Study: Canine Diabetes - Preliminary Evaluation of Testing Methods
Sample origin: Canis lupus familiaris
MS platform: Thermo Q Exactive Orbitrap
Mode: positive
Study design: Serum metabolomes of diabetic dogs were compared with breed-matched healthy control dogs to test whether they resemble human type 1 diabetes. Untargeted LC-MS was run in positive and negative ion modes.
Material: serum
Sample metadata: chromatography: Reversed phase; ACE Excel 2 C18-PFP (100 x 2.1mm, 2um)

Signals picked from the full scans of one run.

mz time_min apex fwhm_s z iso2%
530.2865 13.40 2.0e5 2 1 -
89.5066 13.42 1.2e6 2 - -
89.0081 13.42 5.5e5 1 - -
99.0137 13.42 1.8e5 6 - -
89.0081 13.43 5.8e5 2 - -
90.5043 13.43 2.8e5 21 - -
110.9895 13.43 2.1e5 7 - -
89.5066 13.44 1.2e6 1 - -
91.0084 13.44 2.4e5 10 - -
396.3309 13.44 2.0e5 3 1 -
267.1359 13.44 1.8e5 3 - -
296.6350 13.44 2.9e5 2 - -
276.1223 13.44 1.8e5 2 2 -
84.0637 13.44 4.7e5 4 - -
92.5031 13.44 2.1e5 6 - -
301.6403 13.46 6.8e5 3 2 -
480.3074 13.46 3.3e5 3 1 -
292.6538 13.47 4.8e5 3 2 -
568.3362 13.47 3.7e5 3 1 -
302.6380 13.47 3.0e5 3 2 -
300.6406 13.47 2.7e5 3 2 -
89.5066 13.48 1.3e6 3 - -
124.0867 13.48 1.1e6 124 - -
110.0713 13.48 2.0e5 24 - -
89.0081 13.48 5.6e5 3 - -
111.0512 13.48 2.2e5 7 - -
357.2601 13.50 4.7e5 2 1 -
352.3050 13.50 9.8e5 2 1 3
214.2523 13.50 8.4e5 3 1 -
335.2780 13.50 4.5e5 2 1 -
572.3330 13.50 2.8e5 3 1 -
91.0084 13.51 2.5e5 2 - -
89.0081 13.51 4.6e5 3 - -
279.2310 13.51 3.2e5 3 1 -
149.0230 13.54 2.7e5 3 1 -
167.0335 13.54 2.6e5 2 - -
279.1583 13.54 5.1e5 2 1 -
268.1476 13.54 2.2e5 5 2 -
318.6568 13.54 1.0e6 5 2 -
104.1068 13.55 8.0e5 7 - -
